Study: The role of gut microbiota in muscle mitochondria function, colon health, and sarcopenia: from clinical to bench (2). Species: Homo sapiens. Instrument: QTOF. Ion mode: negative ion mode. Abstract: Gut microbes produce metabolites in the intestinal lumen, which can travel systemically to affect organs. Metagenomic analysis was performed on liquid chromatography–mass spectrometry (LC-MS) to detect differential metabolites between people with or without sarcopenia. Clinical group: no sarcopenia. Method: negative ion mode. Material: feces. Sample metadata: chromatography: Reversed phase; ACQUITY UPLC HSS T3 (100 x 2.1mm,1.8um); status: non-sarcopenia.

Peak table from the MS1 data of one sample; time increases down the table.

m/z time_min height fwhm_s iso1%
299.149 3.40 1.2e3 3 -
372.214 3.41 6.3e2 5 -
314.208 3.41 3.6e2 2 -
199.098 3.42 5.9e2 14 -
99.926 3.42 3.2e2 5 -
119.947 3.42 2.9e2 5 -
245.895 3.43 4.0e2 14 -
131.071 3.44 9.2e2 3 -
345.097 3.44 3.6e2 9 -
375.143 3.44 9.8e2 2 -
181.839 3.44 3.6e2 6 -
194.956 3.45 3.2e2 2 -
256.822 3.45 3.1e2 9 -
287.186 3.46 1.1e3 2 -
197.903 3.46 5.1e2 27 -
173.082 3.46 4.0e2 13 -
164.071 3.47 9.1e2 4 -
171.103 3.47 3.6e2 2 -
393.893 3.47 3.3e2 18 -
486.256 3.48 5.4e2 3 -
113.989 3.48 3.0e2 4 -
336.192 3.48 2.3e2 2 -
227.128 3.49 6.2e2 4 -
209.082 3.49 4.9e2 3 -
127.076 3.49 4.2e2 5 -
171.066 3.49 4.2e2 16 -
121.029 3.49 3.0e2 9 -
180.830 3.49 2.7e2 4 -
358.199 3.50 3.5e2 3 -
215.129 3.50 3.5e2 2 -
983.989 3.50 3.0e2 7 -
363.941 3.50 2.9e2 5 -
371.218 3.51 1.0e3 3 -
232.059 3.51 8.6e2 5 -
287.925 3.51 6.0e2 21 -
316.166 3.51 3.7e2 2 -
172.041 3.52 5.0e2 2 -
350.892 3.53 9.7e2 2 -
352.889 3.53 8.3e2 2 -
116.050 3.53 7.2e2 3 -
